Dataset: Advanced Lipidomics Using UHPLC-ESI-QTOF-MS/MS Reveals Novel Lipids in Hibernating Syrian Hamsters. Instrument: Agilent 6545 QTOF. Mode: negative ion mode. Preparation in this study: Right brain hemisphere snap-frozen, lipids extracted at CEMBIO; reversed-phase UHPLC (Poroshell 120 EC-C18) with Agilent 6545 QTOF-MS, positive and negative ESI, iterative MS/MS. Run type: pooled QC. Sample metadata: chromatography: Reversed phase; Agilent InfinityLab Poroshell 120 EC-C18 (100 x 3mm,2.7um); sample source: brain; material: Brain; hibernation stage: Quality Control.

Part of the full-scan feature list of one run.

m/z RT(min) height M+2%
1024.584 11.78 1.1e4 22
857.648 11.78 1.0e4 -
830.626 11.78 1.1e4 -
802.574 11.78 8.7e3 -
819.576 11.78 7.7e3 -
311.294 11.78 7.3e3 -
409.276 11.80 3.6e4 9
664.587 11.80 1.6e4 11
702.543 11.80 1.1e4 -
868.687 11.80 8.8e3 -
469.302 11.81 8.6e3 -
690.603 11.81 7.4e3 15
869.634 11.81 6.6e3 -
810.563 11.82 7.1e4 12
892.565 11.82 2.3e4 16
812.661 11.82 1.5e4 -
786.645 11.82 8.8e3 -
974.569 11.82 8.1e3 -
728.560 11.83 5.8e5 8
727.552 11.83 1.9e5 -
659.524 11.83 2.3e4 -
1554.230 11.84 1.1e5 48
627.520 11.84 4.4e4 9
1528.212 11.84 1.9e4 46
824.664 11.85 2.3e6 14
798.647 11.85 5.5e5 12
884.684 11.85 5.2e5 14
754.576 11.85 4.9e5 10
887.659 11.85 2.9e5 13
860.640 11.85 1.6e5 -
861.642 11.85 1.6e5 20
858.667 11.85 1.3e5 -
1580.246 11.85 1.2e5 52
938.655 11.85 6.1e4 -
1650.330 11.85 2.2e4 56
984.644 11.85 2.0e4 23
956.613 11.85 1.4e4 -
912.638 11.85 1.4e4 24
1624.314 11.85 1.3e4 53
1108.932 11.85 7.5e3 34
1102.852 11.85 6.7e3 37
966.686 11.86 7.4e4 15
834.623 11.86 3.6e4 53
906.664 11.86 2.8e4 23
880.649 11.86 7.2e3 27
685.541 11.87 1.1e5 10
836.578 11.88 4.7e4 15
1048.688 11.88 1.2e4 20
822.601 11.88 9.9e3 -
988.666 11.88 7.3e3 20
653.537 11.88 4.2e5 -
527.482 11.88 3.5e4 -
918.581 11.88 1.4e4 22
832.642 11.88 9.4e3 -
291.198 11.88 7.9e3 -
629.491 11.88 7.7e3 35
118.923 11.88 7.3e3 -
467.302 11.89 8.5e4 -
437.435 11.89 2.0e4 -
521.367 11.89 1.9e4 17
407.281 11.89 1.7e4 -
507.353 11.89 1.2e4 -
211.061 11.89 6.5e3 -
703.553 11.90 1.4e6 11
479.322 11.90 1.4e5 12
655.562 11.90 1.1e5 7
579.393 11.90 6.4e4 19
628.543 11.90 3.3e4 38
679.507 11.90 2.6e4 34
876.837 11.90 7.1e3 -
285.221 11.90 7.0e3 -
303.231 11.90 6.5e3 -
417.321 11.90 6.3e3 -
652.589 11.91 9.6e5 10
780.590 11.91 4.8e4 12
592.566 11.91 2.7e4 10
862.593 11.91 9.6e3 18
678.604 11.92 1.7e5 11
679.551 11.92 1.0e5 -
681.573 11.92 1.6e4 -
868.690 11.93 1.4e6 15
808.668 11.93 3.1e5 12
871.685 11.93 2.8e5 -
844.644 11.93 1.3e5 41
950.691 11.93 9.5e4 16
842.672 11.93 6.6e4 -
922.659 11.93 4.1e4 27
1032.693 11.93 2.0e4 19
782.650 11.93 1.3e4 15
968.650 11.93 8.9e3 -
940.618 11.93 7.3e3 -
953.694 11.93 3.2e4 -
1035.696 11.93 9.7e3 -
818.627 11.93 6.5e3 41
527.446 11.94 4.9e4 -
421.296 11.94 1.2e4 -
682.578 11.96 7.1e3 -
826.678 11.97 3.3e5 13
704.620 11.97 3.1e5 10
800.663 11.97 2.4e5 11
886.698 11.97 8.1e4 15
863.657 11.97 6.3e4 20
860.683 11.97 6.2e4 -
889.673 11.97 4.6e4 16
862.655 11.97 4.5e4 -
836.638 11.97 3.1e4 -
968.701 11.97 2.6e4 17
707.594 11.97 2.3e4 14
772.585 11.97 2.0e4 14
942.685 11.97 1.9e4 18
940.669 11.97 1.2e4 -
956.659 11.97 1.0e4 27
758.590 11.97 1.0e4 13
908.683 11.97 8.7e3 -
914.654 11.97 7.9e3 18
644.598 11.97 7.9e3 -
980.018 11.98 5.9e5 -
874.657 11.98 5.2e4 -
803.625 11.98 3.9e4 13
798.601 11.98 2.8e4 -
742.574 11.98 1.5e4 13
1026.752 11.98 6.9e3 -
880.603 11.98 6.3e3 22
812.663 11.98 2.8e5 12
838.677 11.98 8.8e4 12
875.659 11.98 7.9e4 12
829.641 11.98 5.1e4 14
954.692 11.98 2.2e4 -
901.673 11.98 2.0e4 15
898.697 11.98 1.8e4 -
768.590 11.98 1.6e4 14
894.665 11.98 7.7e3 21
1036.695 11.98 6.7e3 -
848.639 11.99 5.2e4 36
900.671 11.99 1.2e4 -
926.654 11.99 1.0e4 21
832.616 11.99 7.7e3 22
806.605 12.00 4.3e4 13
474.402 12.00 1.7e4 -
981.019 12.01 1.2e5 -
888.609 12.01 7.7e3 35
873.682 12.02 1.1e5 -
654.603 12.02 4.5e4 10
680.619 12.02 3.3e4 10
970.664 12.02 7.6e3 -
1002.751 12.02 7.2e3 -
870.705 12.03 3.5e5 17
846.659 12.03 8.3e4 54
810.682 12.03 7.2e4 -
844.688 12.03 4.4e4 -
952.706 12.03 3.0e4 -
924.675 12.03 2.4e4 33
820.642 12.03 1.0e4 46
1034.709 12.03 9.7e3 -
784.666 12.03 9.7e3 16
667.550 12.03 7.8e3 -
711.556 12.03 6.0e4 -
473.399 12.04 5.4e4 -
882.703 12.04 2.7e4 17
724.645 12.04 1.5e4 12
845.633 12.04 1.2e4 -
698.629 12.04 9.1e3 15
858.660 12.04 8.2e3 -
885.681 12.04 8.0e3 -
822.680 12.04 7.3e3 -
692.620 12.05 9.6e4 10
666.604 12.05 3.7e4 16
856.687 12.05 2.0e4 -
695.594 12.05 1.6e4 13
367.357 12.05 1.5e4 -
955.709 12.05 1.1e4 -
669.578 12.05 1.0e4 23
859.663 12.05 8.7e3 28
668.574 12.05 8.3e3 -
381.372 12.06 9.5e3 -
844.606 12.06 6.9e3 -
662.608 12.06 6.4e3 -
713.572 12.07 1.2e5 11
689.527 12.07 8.2e3 38
778.598 12.07 6.3e3 -
706.634 12.08 2.2e4 14
651.604 12.08 1.6e4 -
875.703 12.08 6.6e3 -
814.677 12.09 3.3e4 15
731.582 12.09 3.1e4 12
451.451 12.09 2.9e4 5
850.654 12.09 1.1e4 -
877.672 12.09 8.4e3 18
756.591 12.10 3.1e5 10
838.594 12.10 5.8e4 12
852.692 12.10 3.2e4 14
920.596 12.10 2.0e4 16
986.757 12.10 1.5e4 21
888.670 12.10 1.0e4 -
718.634 12.10 9.8e3 -
1002.599 12.10 8.5e3 17
915.688 12.10 6.8e3 14
912.713 12.10 6.6e3 22
826.679 12.11 4.0e5 14
782.607 12.11 1.5e5 10
